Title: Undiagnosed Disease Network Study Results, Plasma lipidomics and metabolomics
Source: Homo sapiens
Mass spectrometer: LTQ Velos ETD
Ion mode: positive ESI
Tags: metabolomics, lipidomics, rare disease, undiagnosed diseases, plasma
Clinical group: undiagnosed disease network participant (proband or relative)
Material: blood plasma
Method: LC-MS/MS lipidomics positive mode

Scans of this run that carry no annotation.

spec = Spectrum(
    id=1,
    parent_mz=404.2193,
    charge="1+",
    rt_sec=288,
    peaks={
    285.120: 367,
    318.213: 248,
    318.985: 451,
    321.922: 396,
    322.850: 391,
    344.007: 594,
    345.176: 504,
    346.115: 951,
    347.133: 478,
    348.107: 266,
    368.167: 259,
    369.182: 227,
    386.226: 703,
    387.248: 1000
}
)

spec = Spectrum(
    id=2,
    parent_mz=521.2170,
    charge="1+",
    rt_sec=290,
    peaks={
    256.309: 23,
    264.274: 212,
    282.293: 38,
    347.329: 34,
    409.229: 17,
    438.956: 23,
    461.177: 41,
    462.737: 29,
    463.411: 25,
    485.291: 37,
    490.532: 30,
    502.497: 1000,
    503.500: 523,
    504.336: 34
}
)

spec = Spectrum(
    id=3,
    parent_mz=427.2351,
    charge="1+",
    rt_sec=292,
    peaks={
    269.102: 519,
    283.231: 176,
    287.138: 159,
    315.209: 279,
    329.043: 124,
    341.928: 103,
    343.061: 163,
    344.964: 1000,
    367.232: 188,
    369.092: 573,
    371.115: 102,
    409.437: 928,
    410.327: 318,
    418.172: 208
}
)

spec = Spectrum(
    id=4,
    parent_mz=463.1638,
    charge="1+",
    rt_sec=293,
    peaks={
    275.010: 213,
    313.217: 43,
    345.080: 52,
    351.015: 135,
    378.876: 70,
    381.009: 61,
    403.127: 268,
    404.283: 120,
    405.156: 66,
    407.085: 1000,
    427.391: 59,
    436.934: 79,
    445.239: 534,
    446.177: 114
}
)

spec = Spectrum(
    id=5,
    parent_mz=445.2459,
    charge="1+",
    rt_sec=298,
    peaks={
    341.007: 100,
    359.961: 85,
    361.083: 125,
    363.048: 674,
    373.265: 74,
    385.198: 427,
    387.212: 438,
    389.270: 87,
    403.199: 79,
    409.359: 202,
    427.408: 1000,
    428.387: 391,
    429.179: 923,
    436.889: 274
}
)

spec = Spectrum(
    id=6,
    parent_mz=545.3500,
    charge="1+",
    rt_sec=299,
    peaks={
    317.209: 1000,
    377.206: 213,
    391.230: 288,
    423.396: 834,
    429.057: 141,
    459.991: 287,
    460.842: 245,
    462.910: 441,
    485.082: 589,
    487.231: 374,
    488.229: 153,
    500.994: 181,
    513.477: 148,
    527.332: 548
}
)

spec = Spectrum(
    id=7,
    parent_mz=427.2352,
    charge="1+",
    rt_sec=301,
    peaks={
    129.047: 137,
    269.181: 351,
    287.317: 101,
    315.202: 97,
    342.189: 130,
    344.940: 1000,
    367.115: 260,
    369.129: 713,
    385.172: 102,
    391.095: 217,
    395.191: 130,
    409.215: 901,
    410.332: 316,
    418.769: 138
}
)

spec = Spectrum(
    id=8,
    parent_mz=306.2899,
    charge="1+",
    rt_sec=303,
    peaks={
    125.113: 1000,
    136.079: 126,
    148.094: 113,
    169.040: 112,
    180.140: 109,
    207.148: 577,
    220.990: 884,
    222.081: 143,
    236.253: 243,
    262.140: 100,
    270.209: 113,
    275.170: 145,
    278.756: 136,
    288.206: 809
}
)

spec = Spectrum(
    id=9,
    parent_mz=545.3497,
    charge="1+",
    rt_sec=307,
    peaks={
    251.147: 181,
    317.332: 1000,
    423.509: 360,
    453.293: 172,
    461.110: 237,
    463.037: 405,
    485.261: 514,
    487.156: 896,
    488.171: 167,
    489.221: 388,
    501.378: 296,
    509.348: 241,
    513.430: 204,
    527.194: 831
}
)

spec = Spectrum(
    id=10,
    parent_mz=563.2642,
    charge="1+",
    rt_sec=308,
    peaks={
    353.183: 42,
    416.102: 43,
    465.168: 36,
    471.364: 40,
    478.096: 44,
    480.978: 81,
    503.030: 259,
    505.188: 135,
    507.158: 1000,
    527.103: 46,
    544.511: 227,
    545.353: 254,
    546.417: 43,
    553.942: 35
}
)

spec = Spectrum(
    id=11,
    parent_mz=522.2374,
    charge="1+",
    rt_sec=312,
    peaks={
    265.308: 99,
    279.350: 51,
    347.326: 152,
    348.385: 99,
    436.915: 101,
    439.868: 35,
    449.116: 834,
    462.303: 40,
    464.179: 40,
    466.223: 109,
    486.409: 36,
    503.554: 1000,
    504.532: 332,
    505.227: 302
}
)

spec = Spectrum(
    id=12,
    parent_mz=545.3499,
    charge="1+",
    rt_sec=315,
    peaks={
    317.224: 1000,
    357.081: 269,
    423.321: 272,
    460.036: 345,
    460.847: 278,
    462.893: 588,
    472.250: 200,
    484.450: 444,
    485.237: 582,
    486.821: 423,
    489.106: 380,
    491.416: 173,
    518.949: 242,
    526.998: 771
}
)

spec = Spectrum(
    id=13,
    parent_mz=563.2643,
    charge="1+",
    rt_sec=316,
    peaks={
    312.334: 157,
    416.184: 198,
    477.963: 255,
    479.108: 376,
    481.170: 666,
    502.961: 715,
    504.082: 488,
    505.248: 768,
    507.305: 1000,
    519.271: 270,
    537.019: 159,
    544.696: 526,
    545.527: 889,
    554.904: 119
}
)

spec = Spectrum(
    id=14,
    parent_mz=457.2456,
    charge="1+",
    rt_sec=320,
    peaks={
    156.141: 357,
    313.188: 114,
    355.268: 115,
    369.189: 100,
    372.163: 250,
    374.972: 189,
    397.090: 497,
    397.877: 167,
    399.212: 620,
    401.334: 134,
    410.306: 148,
    411.424: 147,
    413.182: 196,
    439.105: 1000
}
)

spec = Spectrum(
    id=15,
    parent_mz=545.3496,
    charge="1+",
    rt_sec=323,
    peaks={
    249.218: 150,
    429.465: 138,
    455.424: 135,
    463.087: 229,
    472.499: 136,
    484.876: 203,
    487.158: 363,
    488.175: 228,
    507.322: 155,
    509.395: 186,
    513.391: 171,
    518.967: 260,
    527.370: 1000,
    528.541: 346
}
)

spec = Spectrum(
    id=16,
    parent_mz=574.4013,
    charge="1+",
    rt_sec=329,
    peaks={
    431.264: 294,
    487.249: 1000,
    489.172: 80,
    490.002: 86,
    492.890: 73,
    514.258: 54,
    515.423: 51,
    516.293: 80,
    517.183: 54,
    530.070: 40,
    530.905: 50,
    555.638: 59,
    556.467: 168,
    557.381: 192
}
)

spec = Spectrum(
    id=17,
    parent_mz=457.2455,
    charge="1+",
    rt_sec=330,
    peaks={
    345.214: 94,
    372.165: 216,
    373.096: 137,
    375.039: 287,
    397.220: 436,
    398.250: 94,
    399.236: 387,
    400.066: 106,
    411.417: 337,
    413.445: 108,
    421.133: 112,
    429.060: 80,
    439.414: 1000,
    440.389: 126
}
)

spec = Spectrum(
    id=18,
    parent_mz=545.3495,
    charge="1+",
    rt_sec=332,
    peaks={
    184.126: 495,
    278.084: 195,
    303.087: 170,
    401.066: 167,
    427.253: 184,
    462.818: 881,
    482.734: 184,
    485.098: 210,
    486.711: 343,
    489.098: 279,
    525.222: 982,
    527.241: 1000,
    528.396: 342,
    536.665: 217
}
)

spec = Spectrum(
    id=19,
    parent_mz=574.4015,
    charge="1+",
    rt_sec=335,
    peaks={
    128.953: 52,
    133.086: 35,
    141.092: 30,
    184.072: 48,
    214.057: 29,
    217.220: 36,
    375.171: 1000,
    375.227: 32,
    375.245: 37,
    406.663: 34,
    410.851: 47,
    431.234: 680,
    465.849: 30,
    487.296: 189
}
)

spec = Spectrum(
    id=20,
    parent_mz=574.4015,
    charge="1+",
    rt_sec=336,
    peaks={
    375.338: 55,
    430.723: 56,
    431.348: 339,
    486.713: 153,
    487.371: 1000,
    490.189: 38,
    491.922: 36,
    493.001: 62,
    514.356: 101,
    515.346: 46,
    516.500: 116,
    542.603: 47,
    556.563: 178,
    557.430: 128
}
)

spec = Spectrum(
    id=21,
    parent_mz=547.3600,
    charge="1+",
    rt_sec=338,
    peaks={
    109.016: 226,
    112.844: 238,
    128.953: 1000,
    164.917: 231,
    246.766: 242,
    262.252: 475,
    319.225: 698,
    337.232: 388,
    389.258: 237,
    413.203: 235,
    455.184: 349,
    528.514: 859,
    529.514: 541,
    533.050: 277
}
)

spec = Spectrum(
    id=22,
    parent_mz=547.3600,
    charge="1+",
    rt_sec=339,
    peaks={
    337.367: 94,
    373.797: 93,
    415.656: 91,
    455.307: 230,
    462.031: 149,
    462.996: 228,
    464.981: 224,
    487.306: 320,
    489.093: 379,
    491.250: 111,
    515.393: 90,
    528.691: 854,
    529.548: 1000,
    530.405: 592
}
)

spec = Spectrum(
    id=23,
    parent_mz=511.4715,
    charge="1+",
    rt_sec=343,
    peaks={
    128.954: 21,
    184.073: 1000,
    185.077: 256
}
)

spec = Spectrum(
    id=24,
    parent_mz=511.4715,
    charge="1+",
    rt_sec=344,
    peaks={
    124.975: 18,
    129.057: 25,
    184.082: 1000,
    185.107: 257,
    311.275: 91,
    329.346: 58,
    385.164: 34,
    429.043: 31,
    451.144: 35,
    452.882: 41,
    455.196: 105,
    456.118: 19,
    493.384: 79,
    494.366: 21
}
)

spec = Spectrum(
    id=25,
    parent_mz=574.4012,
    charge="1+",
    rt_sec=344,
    peaks={
    94.069: 24,
    135.996: 26,
    144.076: 31,
    164.921: 31,
    319.110: 42,
    344.740: 26,
    347.287: 28,
    372.016: 23,
    375.171: 1000,
    431.235: 725,
    487.296: 188
}
)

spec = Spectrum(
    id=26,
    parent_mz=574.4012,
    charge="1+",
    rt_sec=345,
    peaks={
    375.216: 20,
    431.233: 271,
    487.228: 1000,
    490.026: 19,
    492.896: 33,
    514.085: 39,
    515.208: 30,
    516.313: 34,
    517.177: 33,
    538.300: 22,
    542.305: 48,
    555.388: 35,
    556.403: 130,
    557.346: 25
}
)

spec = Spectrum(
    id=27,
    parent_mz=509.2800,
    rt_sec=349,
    peaks={
    165.124: 58,
    193.135: 75,
    211.041: 64,
    245.198: 114,
    263.183: 131,
    281.255: 66,
    421.361: 47,
    424.056: 62,
    427.001: 101,
    449.174: 99,
    451.089: 70,
    453.145: 1000,
    454.219: 188,
    491.187: 365
}
)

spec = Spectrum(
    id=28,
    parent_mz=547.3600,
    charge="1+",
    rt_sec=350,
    peaks={
    262.284: 156,
    455.283: 88,
    459.705: 85,
    462.184: 157,
    463.085: 152,
    465.308: 369,
    487.146: 249,
    488.086: 187,
    489.351: 287,
    512.518: 124,
    528.531: 460,
    529.463: 952,
    530.452: 1000,
    538.716: 165
}
)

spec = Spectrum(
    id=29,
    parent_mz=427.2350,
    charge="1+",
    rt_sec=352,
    peaks={
    165.123: 104,
    184.939: 216,
    218.167: 97,
    269.184: 842,
    287.248: 344,
    315.364: 250,
    340.179: 127,
    345.096: 1000,
    353.250: 131,
    367.255: 354,
    369.166: 647,
    370.391: 108,
    409.137: 998,
    410.313: 185
}
)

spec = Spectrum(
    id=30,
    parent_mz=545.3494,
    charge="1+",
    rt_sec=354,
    peaks={
    185.043: 203,
    278.226: 290,
    341.275: 193,
    368.863: 269,
    455.026: 204,
    460.254: 359,
    463.970: 235,
    485.070: 201,
    486.501: 235,
    487.270: 181,
    499.510: 205,
    513.398: 320,
    526.192: 182,
    527.151: 1000
}
)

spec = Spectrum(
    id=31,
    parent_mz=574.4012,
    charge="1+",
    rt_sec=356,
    peaks={
    146.079: 29,
    160.050: 34,
    193.227: 29,
    201.167: 28,
    242.213: 29,
    319.104: 54,
    366.142: 28,
    375.172: 1000,
    387.744: 35,
    408.145: 32,
    431.234: 791,
    487.297: 197,
    491.008: 27,
    545.356: 30
}
)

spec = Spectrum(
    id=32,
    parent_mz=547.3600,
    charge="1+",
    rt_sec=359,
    peaks={
    371.357: 162,
    455.269: 322,
    463.176: 117,
    474.951: 123,
    486.052: 122,
    487.382: 577,
    488.206: 302,
    489.291: 333,
    503.001: 165,
    525.019: 128,
    528.609: 878,
    529.577: 1000,
    530.459: 839,
    538.406: 416
}
)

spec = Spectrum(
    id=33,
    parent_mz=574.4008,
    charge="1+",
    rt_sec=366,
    peaks={
    128.088: 20,
    132.901: 20,
    169.831: 20,
    263.030: 23,
    272.960: 25,
    310.916: 20,
    319.112: 26,
    375.172: 1000,
    431.235: 731,
    487.297: 200,
    519.737: 20,
    554.256: 20,
    574.406: 41
}
)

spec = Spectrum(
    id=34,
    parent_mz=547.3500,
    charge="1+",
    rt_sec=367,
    peaks={
    241.167: 65,
    431.406: 78,
    432.211: 116,
    462.392: 63,
    465.079: 58,
    472.339: 64,
    482.333: 63,
    487.286: 1000,
    488.388: 478,
    501.438: 82,
    528.549: 326,
    529.452: 547,
    530.427: 257,
    538.719: 116
}
)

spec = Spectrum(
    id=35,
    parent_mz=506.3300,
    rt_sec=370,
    peaks={
    90.104: 21,
    150.812: 17,
    184.073: 91,
    199.176: 16,
    253.281: 18,
    375.173: 80,
    376.176: 458,
    376.820: 18,
    377.178: 685,
    402.796: 19,
    431.222: 25,
    432.238: 279,
    433.241: 1000,
    489.303: 551
}
)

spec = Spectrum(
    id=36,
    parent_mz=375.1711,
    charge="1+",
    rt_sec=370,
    peaks={
    263.047: 561,
    319.109: 1000,
    375.172: 490
}
)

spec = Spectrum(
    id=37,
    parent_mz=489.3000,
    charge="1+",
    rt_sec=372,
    peaks={
    94.001: 12,
    95.103: 11,
    133.085: 17,
    264.050: 11,
    317.920: 12,
    319.109: 34,
    320.113: 140,
    321.116: 164,
    375.170: 94,
    376.175: 608,
    377.178: 1000,
    388.675: 13,
    432.239: 55,
    433.241: 176
}
)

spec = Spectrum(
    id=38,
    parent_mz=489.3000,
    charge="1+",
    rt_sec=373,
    peaks={
    375.134: 17,
    376.126: 77,
    377.154: 132,
    431.348: 36,
    432.244: 292,
    433.189: 1000,
    471.276: 15,
    472.304: 48
}
)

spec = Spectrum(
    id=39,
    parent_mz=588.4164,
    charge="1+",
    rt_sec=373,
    peaks={
    102.127: 1000,
    176.024: 45,
    184.073: 389,
    203.008: 307,
    244.954: 65,
    262.081: 272,
    266.893: 48,
    354.781: 41,
    354.792: 42,
    357.686: 48,
    375.149: 77,
    485.158: 756
}
)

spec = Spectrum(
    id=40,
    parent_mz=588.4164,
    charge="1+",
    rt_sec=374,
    peaks={
    184.096: 50,
    203.002: 43,
    262.072: 101,
    359.989: 68,
    472.299: 77,
    485.146: 1000,
    486.089: 122,
    503.243: 45,
    506.077: 62,
    528.265: 233,
    529.274: 110,
    531.265: 252,
    570.460: 130,
    571.480: 49
}
)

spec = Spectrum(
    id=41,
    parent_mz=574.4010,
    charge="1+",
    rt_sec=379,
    peaks={
    104.107: 147,
    128.954: 68,
    146.982: 300,
    203.007: 107,
    262.081: 82,
    262.254: 59,
    311.257: 81,
    332.116: 48,
    375.170: 341,
    410.172: 55,
    431.236: 171,
    433.217: 114,
    457.232: 1000,
    516.306: 456
}
)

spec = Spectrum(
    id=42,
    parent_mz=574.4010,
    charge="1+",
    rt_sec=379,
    peaks={
    431.346: 52,
    487.262: 223,
    489.114: 48,
    490.301: 639,
    491.459: 44,
    492.466: 151,
    513.222: 63,
    514.328: 118,
    515.435: 99,
    516.356: 1000,
    517.319: 169,
    556.483: 207,
    557.444: 83,
    565.435: 50
}
)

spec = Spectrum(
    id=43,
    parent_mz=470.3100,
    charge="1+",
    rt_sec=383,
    peaks={
    104.107: 406,
    105.110: 148,
    106.110: 15,
    184.073: 1000,
    185.077: 449,
    186.078: 361,
    190.084: 14,
    260.114: 12,
    286.246: 16,
    287.249: 20,
    385.178: 68,
    451.297: 17,
    452.303: 117,
    470.313: 265
}
)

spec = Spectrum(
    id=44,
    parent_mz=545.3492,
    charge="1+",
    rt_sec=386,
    peaks={
    184.005: 806,
    185.017: 171,
    387.326: 31,
    460.424: 44,
    463.159: 55,
    469.306: 29,
    485.315: 59,
    486.353: 35,
    487.241: 73,
    488.177: 19,
    526.527: 129,
    527.317: 1000,
    528.322: 36,
    528.934: 20
}
)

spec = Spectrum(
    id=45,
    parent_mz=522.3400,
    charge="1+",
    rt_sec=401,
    peaks={
    104.107: 27,
    125.000: 12,
    184.073: 1000,
    185.077: 365,
    186.078: 266,
    504.335: 30,
    522.345: 23
}
)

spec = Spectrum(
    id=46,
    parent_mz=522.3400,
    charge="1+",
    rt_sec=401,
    peaks={
    124.957: 18,
    184.034: 879,
    185.010: 361,
    186.021: 227,
    486.397: 11,
    502.319: 36,
    503.342: 279,
    504.298: 1000
}
)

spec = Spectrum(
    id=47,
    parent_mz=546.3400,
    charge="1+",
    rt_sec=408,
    peaks={
    104.107: 433,
    105.110: 117,
    106.110: 14,
    125.000: 21,
    167.980: 19,
    184.073: 1000,
    185.077: 359,
    186.078: 221,
    258.109: 11,
    260.111: 12,
    485.205: 19,
    527.330: 10,
    528.336: 93,
    546.345: 164
}
)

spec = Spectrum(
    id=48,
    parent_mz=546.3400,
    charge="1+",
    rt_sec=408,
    peaks={
    184.090: 356,
    185.078: 116,
    186.103: 47,
    485.264: 17,
    526.424: 45,
    527.387: 897,
    528.355: 1000,
    529.366: 39
}
)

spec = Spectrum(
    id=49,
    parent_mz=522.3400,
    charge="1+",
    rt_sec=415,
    peaks={
    104.107: 439,
    105.110: 131,
    106.110: 11,
    125.000: 26,
    184.073: 1000,
    185.077: 382,
    186.078: 272,
    258.110: 15,
    259.114: 14,
    339.279: 21,
    504.335: 88,
    522.346: 145
}
)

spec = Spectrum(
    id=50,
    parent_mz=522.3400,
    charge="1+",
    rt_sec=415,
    peaks={
    184.071: 220,
    185.084: 94,
    186.117: 57,
    502.370: 38,
    503.422: 323,
    504.395: 1000
}
)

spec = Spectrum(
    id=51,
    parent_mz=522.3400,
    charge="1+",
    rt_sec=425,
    peaks={
    167.944: 31,
    184.068: 120,
    185.089: 62,
    186.054: 53,
    461.230: 985,
    462.174: 36,
    502.429: 32,
    504.344: 1000
}
)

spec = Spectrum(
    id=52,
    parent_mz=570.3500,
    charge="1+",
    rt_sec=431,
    peaks={
    184.013: 912,
    371.245: 52,
    489.235: 18,
    509.370: 65,
    510.244: 359,
    511.247: 201,
    512.433: 18,
    513.180: 21,
    552.305: 1000,
    553.384: 164
}
)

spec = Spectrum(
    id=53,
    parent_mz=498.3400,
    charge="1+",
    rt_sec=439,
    peaks={
    104.107: 32,
    125.000: 23,
    184.073: 1000,
    185.077: 436,
    186.078: 345,
    315.281: 10,
    480.336: 23,
    498.346: 17
}
)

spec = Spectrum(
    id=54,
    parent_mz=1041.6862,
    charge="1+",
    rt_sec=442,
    peaks={
    104.107: 147,
    125.000: 27,
    184.073: 1000,
    258.110: 12,
    478.328: 11,
    496.340: 51,
    528.345: 45,
    546.355: 214
}
)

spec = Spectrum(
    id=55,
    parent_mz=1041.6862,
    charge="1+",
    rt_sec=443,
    peaks={
    478.380: 99,
    496.362: 666,
    510.348: 53,
    518.318: 17,
    528.361: 168,
    546.416: 1000,
    560.505: 86,
    599.470: 312,
    649.593: 11,
    729.422: 57,
    982.660: 21
}
)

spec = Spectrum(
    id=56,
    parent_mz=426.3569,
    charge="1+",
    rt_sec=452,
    peaks={
    157.036: 58,
    181.095: 36,
    227.082: 57,
    241.133: 92,
    247.239: 144,
    255.169: 149,
    265.253: 263,
    269.173: 181,
    283.203: 242,
    297.204: 217,
    311.191: 157,
    325.205: 62,
    367.273: 1000,
    426.360: 585
}
)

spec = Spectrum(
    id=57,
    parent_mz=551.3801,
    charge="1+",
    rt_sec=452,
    peaks={
    104.107: 20,
    146.982: 983,
    272.295: 10,
    346.333: 567,
    368.315: 62,
    492.307: 1000,
    508.250: 11,
    551.382: 216
}
)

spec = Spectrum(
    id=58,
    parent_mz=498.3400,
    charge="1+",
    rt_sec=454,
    peaks={
    104.107: 410,
    105.110: 122,
    106.110: 16,
    125.000: 18,
    184.073: 1000,
    185.077: 373,
    186.078: 256,
    258.110: 15,
    314.276: 19,
    315.279: 23,
    479.333: 17,
    480.335: 81,
    498.346: 138
}
)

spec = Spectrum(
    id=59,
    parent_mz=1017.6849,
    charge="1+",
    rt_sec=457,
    peaks={
    104.107: 152,
    125.000: 27,
    184.073: 1000,
    258.110: 12,
    478.329: 43,
    496.339: 235,
    504.344: 13,
    522.355: 51
}
)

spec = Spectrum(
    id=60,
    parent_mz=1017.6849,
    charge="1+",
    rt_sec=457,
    peaks={
    478.346: 167,
    496.328: 954,
    504.341: 119,
    510.343: 83,
    522.344: 1000,
    536.362: 60,
    625.426: 375,
    679.428: 66,
    958.657: 20,
    999.791: 12
}
)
